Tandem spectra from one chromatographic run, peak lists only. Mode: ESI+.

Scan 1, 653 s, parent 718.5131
strong (>30%): 175.130 117.087 233.173 157.118 133.083
medium (5-30%): 99.076 291.217 621.415 186.123 115.071 551.336 215.160 563.383 447.294 176.129 679.460 349.256 238.141

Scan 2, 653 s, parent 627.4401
strong (>30%): 117.088 389.251 175.131 505.335 625.476 233.173 621.424 563.373 157.119 133.085 313.200 99.077
medium (5-30%): 564.381 226.949 447.288 506.338 438.286 409.765

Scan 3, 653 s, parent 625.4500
strong (>30%): 117.085 233.171 389.249 505.330 157.118 175.133 447.292 115.070
medium (5-30%): 273.184 563.373 623.468 621.402 561.363 564.373 622.417 619.413 353.231 448.289

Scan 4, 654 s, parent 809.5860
strong (>30%): 117.087 175.130 233.172 157.119 99.076 133.083 291.214 176.134 337.104 115.071
medium (5-30%): 159.136 103.073 255.157 349.259 327.200 446.285 215.162 266.177

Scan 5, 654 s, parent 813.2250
strong (>30%): 233.172 117.087 175.128 157.119 115.073 99.076 505.330
medium (5-30%): 811.249 349.255 813.226 291.220 101.093 159.133 215.154 809.555 362.918 133.086 447.283

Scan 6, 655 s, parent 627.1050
strong (>30%): 175.129 505.332 389.249 115.072 233.171 117.086 215.144 621.416 447.293 380.248 563.378 409.264 564.377 625.483 371.236
medium (5-30%): 226.948 445.273 99.076

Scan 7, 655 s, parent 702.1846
strong (>30%): 233.171 117.086 175.128 115.071 291.215 157.119 365.130 565.358
medium (5-30%): 99.077 391.231 205.140 197.111 362.929 681.443 477.302 651.429 226.945 177.111

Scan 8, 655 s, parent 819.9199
strong (>30%): 175.131 233.170 157.117 117.087 99.077 291.218
medium (5-30%): 173.114 447.294 159.139 115.070 244.165 737.499 311.207 564.380 215.160 292.216 407.299 391.229

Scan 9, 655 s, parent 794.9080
strong (>30%): 233.173 117.086 175.128 157.118 99.075
medium (5-30%): 115.071 737.504 133.085 405.254 273.198 177.109 349.254 491.295 101.094 215.168 505.332 535.342 415.253

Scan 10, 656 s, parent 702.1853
strong (>30%): 175.130 233.171 117.088 157.119
medium (5-30%): 291.212 99.075 115.072 507.313 447.292 215.162 215.139 679.453 563.377 365.134 226.945 252.163 159.136 108.081

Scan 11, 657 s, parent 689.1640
strong (>30%): 175.130 233.173 117.087 157.120 215.158 563.372 447.291 291.216 115.071
medium (5-30%): 389.249 505.340 179.111 177.113 651.424 686.202 405.249 621.421 349.264

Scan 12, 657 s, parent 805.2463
strong (>30%): 175.131 233.173 117.087 157.118 803.553 291.216 679.459 115.069
medium (5-30%): 803.222 99.077 186.119 206.138 407.306 133.084 108.083 525.862 438.287 802.894

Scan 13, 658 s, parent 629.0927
strong (>30%): 629.093 389.251 447.300 563.375 627.493
medium (5-30%): 505.333 175.130 621.415 157.118 409.262 438.287 467.306 117.087 115.072 390.255 380.247 233.172 448.293

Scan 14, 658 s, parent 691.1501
strong (>30%): 233.173 175.131 117.087
medium (5-30%): 244.161 505.328 463.278 115.071 447.292 621.421 347.201 157.120 491.319 186.120 637.413 563.376 195.144 313.196 230.144

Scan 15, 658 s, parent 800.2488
strong (>30%): 117.087 175.128 233.174 157.118 291.216 389.248
medium (5-30%): 798.223 215.162 349.254 679.468 99.079 563.362 186.122 447.291 621.427 313.195 737.499 795.535

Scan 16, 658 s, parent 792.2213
strong (>30%): 233.172 175.129 117.089 157.119 115.072
medium (5-30%): 407.298 477.294 291.208 288.193 234.178 215.162 186.121 554.367 277.201 738.495 389.264 391.265 87.038

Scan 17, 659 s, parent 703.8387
strong (>30%): 365.136 175.129 233.171
medium (5-30%): 117.087 115.070 157.120 389.249 99.077 505.335 366.138 291.213 226.948 681.441 447.295 244.163 563.373 679.456 391.226

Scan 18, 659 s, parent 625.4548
strong (>30%): 447.290 175.129 117.087 389.254 233.170 563.374 505.330 621.417 157.119 291.214
medium (5-30%): 186.119 244.162 622.420 331.206 371.238 496.327 313.193 448.297

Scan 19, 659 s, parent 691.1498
strong (>30%): 233.172 175.129 157.118 117.087 447.291 291.217 99.075 186.121 679.448 115.073 191.127
medium (5-30%): 463.284 133.083 215.142 197.111 491.319 405.245 177.112

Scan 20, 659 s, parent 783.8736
strong (>30%): 175.131 117.088 233.172 157.119
medium (5-30%): 133.083 781.559 101.092 158.125 349.256 291.212 447.298 263.179 191.122 577.378 429.280 273.197 282.171 783.877

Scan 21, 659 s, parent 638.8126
strong (>30%): 175.130 117.088 233.172 157.119 389.255 447.290 505.336 433.281 337.104 375.239 607.397
medium (5-30%): 237.153 291.217 496.340 273.179 563.371 115.072 621.416

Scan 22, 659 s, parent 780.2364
strong (>30%): 175.130 117.087 233.170 157.120
medium (5-30%): 115.071 133.083 291.215 87.038 99.076 177.108 349.255 215.159 172.104 301.159 623.398 192.161 226.945 739.487

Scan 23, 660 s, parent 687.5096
strong (>30%): 117.087 175.130 233.173 157.118 505.333
medium (5-30%): 405.245 291.216 447.297 563.377 186.120 389.254 637.407 679.458 463.288 390.254 521.328 349.253 179.114

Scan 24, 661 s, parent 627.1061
strong (>30%): 447.292 117.087 233.173 505.334 175.129 563.372 621.417 625.476 389.250 186.120 157.119 438.287
medium (5-30%): 331.209 291.215 506.338 115.069 215.143 371.241

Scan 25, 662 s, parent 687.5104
strong (>30%): 175.130 117.087 233.172 157.120 447.289 115.072 291.218 563.380 679.459 505.337
medium (5-30%): 215.157 405.243 637.410 349.257 579.371 186.118 621.421 433.275

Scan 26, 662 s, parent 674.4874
strong (>30%): 365.135 337.101 175.130
medium (5-30%): 233.172 117.087 226.948 419.258 563.376 115.072 177.111 477.304 197.115 593.381 176.130 549.372 186.119 291.219 447.286

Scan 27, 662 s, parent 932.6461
strong (>30%): 929.665 932.648 929.166 930.171 186.121 175.130 244.165 930.675 563.377
medium (5-30%): 215.144 273.184 447.291 117.088 302.204 99.075 157.117 389.256 795.546

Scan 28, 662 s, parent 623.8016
strong (>30%): 175.129 447.292 233.172 117.087 563.376 389.250 621.420 186.120 505.327
medium (5-30%): 291.216 438.284 506.340 115.071 503.317 157.119 448.294 234.177 380.250

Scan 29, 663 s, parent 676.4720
strong (>30%): 365.133 337.102
medium (5-30%): 366.136
weak (<5%): 338.106 175.130 117.086 447.288 233.171

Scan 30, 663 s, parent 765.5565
strong (>30%): 175.130 117.086 157.119 233.169 115.071
medium (5-30%): 101.091 159.134 226.945 291.207 133.080 186.119 302.210 391.224 218.917 651.424 308.242 565.357 709.464

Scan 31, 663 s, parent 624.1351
strong (>30%): 447.292 505.334 117.087 389.250 175.130 233.173 621.417 563.371 291.213 186.119 244.163 387.229 622.426 157.118
medium (5-30%): 215.143 293.241 448.286 351.223

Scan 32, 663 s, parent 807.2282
strong (>30%): 233.172 117.087 175.128 157.119 115.072 99.075 349.259 291.215
medium (5-30%): 563.370 447.293 191.125 425.309 186.118 753.504 579.376 737.493 325.215 273.202

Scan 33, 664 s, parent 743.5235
strong (>30%): 233.172 117.087 175.129 679.463 737.498 505.331 438.284 621.416 389.253 115.071 447.287 563.376 157.117 496.327 273.182 409.262 244.163 291.210

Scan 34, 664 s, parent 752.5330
strong (>30%): 175.130 233.169 157.119
medium (5-30%): 477.304 115.070 117.086 195.120 235.158 505.325 291.214 133.083 752.532 99.076 709.479 365.134 695.440 463.287 197.112

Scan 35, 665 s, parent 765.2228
strong (>30%): 117.087 175.129 157.119 115.070 233.172 291.215
medium (5-30%): 99.075 195.148 191.124 239.143 226.950 679.455 251.185 507.317 253.160 252.160 405.248 577.377

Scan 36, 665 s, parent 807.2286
strong (>30%): 175.129 157.119 233.170 117.090 133.081 115.071
medium (5-30%): 291.209 215.160 166.124 99.075 159.135 447.297 191.126 176.130 735.468 785.177 766.518 533.837

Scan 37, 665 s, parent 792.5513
strong (>30%): 233.172 175.129 117.087 157.118 115.071 215.158 291.216 770.521 230.144
medium (5-30%): 563.376 159.135 737.496 99.076 478.823 133.082 419.254 361.217 118.091

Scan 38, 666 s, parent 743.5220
strong (>30%): 175.129 233.172 117.086 737.502 389.253 505.334 115.070 447.296 621.416 157.119 438.281 186.119 741.496 679.451
medium (5-30%): 496.828 563.378 409.263 226.945

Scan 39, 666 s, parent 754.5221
strong (>30%): 175.128 117.087 157.115 233.172
medium (5-30%): 754.513 226.949 337.105 115.068 623.400 137.104 244.161 186.119 237.156 159.132 330.193 334.191 99.075 215.153

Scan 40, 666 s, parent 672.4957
strong (>30%): 233.172 175.129 117.086 115.073 291.212 157.119 447.289 186.120
medium (5-30%): 361.218 505.341 593.381 389.248 563.376 621.416 651.431 419.259 367.265 99.075

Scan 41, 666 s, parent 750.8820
strong (>30%): 233.170 117.087 175.128 115.072 291.215 157.121
medium (5-30%): 349.254 234.175 99.076 176.134 337.102 389.250 191.126 226.947 739.472 157.146 657.433 159.131

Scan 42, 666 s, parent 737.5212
strong (>30%): 175.130 117.087 233.169 291.215 157.118
medium (5-30%): 447.286 679.456 505.328 215.144 389.253 465.341 226.948 337.107 115.072 118.088 159.137 235.156 425.312

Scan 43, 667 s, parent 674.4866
strong (>30%): 365.133 117.087 175.130 337.102
medium (5-30%): 233.174 157.117 115.070 447.292 563.376 419.258 477.295 226.947 361.219 291.215 593.381 389.251 621.416 651.432

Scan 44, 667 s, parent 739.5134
strong (>30%): 175.131 233.172 157.117 117.086 291.214 505.335 563.376 679.459 447.292 621.414
medium (5-30%): 115.072 389.241 273.186 215.154 349.254 496.325 195.144 118.089

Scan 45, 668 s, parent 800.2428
strong (>30%): 117.087 233.172 175.130 157.118 621.421 99.077 737.503 563.375 291.214 389.245 302.204 186.119 215.143 795.546 177.115 349.257
medium (5-30%): 115.071 679.451

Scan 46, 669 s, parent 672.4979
strong (>30%): 233.173 117.088 175.129 157.120 186.120 505.335 535.342 447.289 419.259 291.214 361.222 563.375 477.304 115.070
medium (5-30%): 621.412 234.175 389.253 593.388

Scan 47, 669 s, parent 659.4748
strong (>30%): 175.129 117.086 291.218
medium (5-30%): 99.076 157.118 115.072 233.173 402.252 285.242 621.411 447.286 375.228 431.278 492.326 425.312 505.330 371.237 352.888

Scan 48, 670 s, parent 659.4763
strong (>30%): 175.127 117.086 157.117 233.170 563.369 115.070 291.218
medium (5-30%): 447.293 285.241 433.271 99.077 651.424 491.315 159.131 453.310 234.172 186.120 621.417

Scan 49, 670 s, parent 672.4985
strong (>30%): 233.173 175.131 117.086 447.289 291.213
medium (5-30%): 563.375 115.072 621.416 302.208 535.344 505.330 491.315 594.385 593.383 215.144 389.246 176.134 496.327

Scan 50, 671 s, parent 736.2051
strong (>30%): 175.129 117.088 233.171 157.119 115.073 291.212
medium (5-30%): 177.111 99.076 621.418 133.081 226.946 108.084 389.253 186.121 215.167 173.114 465.340 159.134

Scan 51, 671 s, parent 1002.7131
strong (>30%): 1002.715 117.086
medium (5-30%): 175.129 999.753 1000.249 291.214 233.173 340.236 99.075 1000.733 651.437 270.710 367.274 115.070 157.121 159.135 425.306 186.121

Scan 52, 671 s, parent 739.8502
strong (>30%): 233.173 117.086 175.130 157.118 447.291 291.216 679.457 737.496 621.413 505.333
medium (5-30%): 273.185 563.373 186.119 115.071 159.135 177.112 409.265 419.266

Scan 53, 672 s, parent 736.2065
strong (>30%): 175.128 117.087 233.172 157.119 291.215 349.256
medium (5-30%): 244.165 709.460 115.071 505.328 108.081 186.118 239.148 133.082 99.076 365.135 215.161 579.371

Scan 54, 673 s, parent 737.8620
strong (>30%): 233.173 175.129 157.121 117.088 291.214 115.074 621.420
medium (5-30%): 215.144 563.379 725.464 133.082 389.249 447.294 172.105 239.145 99.076 349.257 273.204

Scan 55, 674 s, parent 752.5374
strong (>30%): 117.087 175.130 233.172 115.070 157.119
medium (5-30%): 215.163 99.076 234.176 679.458 186.121 215.141 291.217 711.449 177.112 158.126 425.260 349.260 283.172

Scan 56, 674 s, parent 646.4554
strong (>30%): 337.103 175.132
medium (5-30%): 233.174 389.251 117.086 115.071 447.288 331.211 467.297 621.415 388.240 563.382 643.497 313.200 291.210 409.265 643.444 176.133

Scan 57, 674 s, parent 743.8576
strong (>30%): 741.161 741.502 117.088 157.118 740.837 679.462 175.129 233.174 447.294 99.076 621.420 737.499 291.212 505.333 741.830 563.377 448.295 226.948

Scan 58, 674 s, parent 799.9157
strong (>30%): 175.128 157.119 233.175 117.088 186.118 737.497
medium (5-30%): 505.338 115.072 795.548 621.430 679.468 447.294 291.212 438.290 159.132 244.165 325.222 166.128

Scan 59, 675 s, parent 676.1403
strong (>30%): 365.135 337.103
medium (5-30%): 366.140 175.131 233.173 117.087
weak (<5%): 157.119 389.251 563.376 338.105 447.292 419.263 505.336 115.072 99.076 186.120 621.418 651.433

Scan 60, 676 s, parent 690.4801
strong (>30%): 115.071 175.128 233.174 117.087 621.416 447.295 99.077 157.119 679.460 505.328 388.241 215.143 637.414 463.289 347.204 133.084 349.253 504.321

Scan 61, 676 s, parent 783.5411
strong (>30%): 175.131 233.171 117.087 157.121
medium (5-30%): 186.121 159.138 563.378 393.208 553.877 99.078 445.225 389.248 783.543 737.513 273.196 349.257 177.110 215.165

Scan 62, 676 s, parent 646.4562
strong (>30%): 337.102 175.130 117.086 233.171 115.074 447.293 389.251
medium (5-30%): 563.377 621.419 291.212 157.119 564.383 505.336 561.370 526.351 438.287 331.209 525.340

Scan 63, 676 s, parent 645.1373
strong (>30%): 117.088 175.129 233.172 389.252 505.336 115.071 563.371 447.291 621.423 157.122 186.123
medium (5-30%): 291.212 215.157 349.257 642.418 313.197 365.132 430.292

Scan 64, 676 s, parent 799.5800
strong (>30%): 233.174 175.128 117.086 157.117 115.071 186.121 133.082
medium (5-30%): 291.211 447.296 795.536 159.135 215.161 409.265 621.433 197.113 796.549 679.447 176.135

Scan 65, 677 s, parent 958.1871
strong (>30%): 233.171 958.186 956.221 157.116 302.204 175.130 291.212
medium (5-30%): 244.161 505.334 444.833 955.721 737.508 192.155 186.118 206.137 430.914 331.225 349.257

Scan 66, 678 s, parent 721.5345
strong (>30%): 175.132 117.086 233.176 157.121 115.070
medium (5-30%): 291.211 405.245 449.270 407.298 477.324 681.436 389.243 215.161 465.344 679.460 337.110 99.074 460.298

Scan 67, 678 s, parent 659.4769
strong (>30%): 117.087 233.173 175.129 447.294 491.322 505.331 433.277 621.417 563.377 291.213 157.118 244.163
medium (5-30%): 549.357 186.121 375.231 489.316 99.076 389.249

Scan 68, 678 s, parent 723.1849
strong (>30%): 175.131 117.088 233.171 157.116
medium (5-30%): 291.216 115.073 505.337 133.081 176.134 215.159 244.168 447.295 267.179 449.265 197.115 177.107 623.390 99.076

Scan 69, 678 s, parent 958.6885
strong (>30%): 958.691 175.129 157.120 117.087 233.172 186.120 957.178
medium (5-30%): 956.699 956.210 955.714 291.212 447.292 505.327 331.227 215.158 244.163 737.508 290.723

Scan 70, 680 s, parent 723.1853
strong (>30%): 175.129 233.173 117.087 115.070 681.439 157.119 449.273 291.214
medium (5-30%): 665.446 186.119 584.888 197.113 565.361 99.076 447.295 453.287 389.245 621.411

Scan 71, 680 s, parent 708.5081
strong (>30%): 365.134
medium (5-30%): 366.139 175.129 117.087 367.141
weak (<5%): 337.100 115.072 157.119 233.169 291.213 226.950 621.413 696.461 505.341 99.076 491.314 244.165 463.287

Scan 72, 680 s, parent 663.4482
strong (>30%): 663.448 447.298 467.311 491.319 233.170 226.948 621.416 505.332 375.227 175.130 389.251 402.253 438.286 433.273 489.319
medium (5-30%): 117.085 431.274 176.134

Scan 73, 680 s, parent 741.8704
strong (>30%): 117.086 233.172 186.121 157.119 679.464 505.333 447.287 175.129 409.266 739.510 291.213 490.310 389.255 519.332
medium (5-30%): 622.428 234.176 496.338 226.947

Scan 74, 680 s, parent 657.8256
strong (>30%): 175.130 233.174 117.087 447.290 491.320 157.118 621.416 291.216 389.249 99.076 375.236 115.070 166.124 563.379
medium (5-30%): 607.405 108.081 195.148 448.296

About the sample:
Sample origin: Mus musculus
MS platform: maXis
Run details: material: feces; strain: C57BL/6NHsd
Study: Letrozole Treated Mice Fecal Metabolome
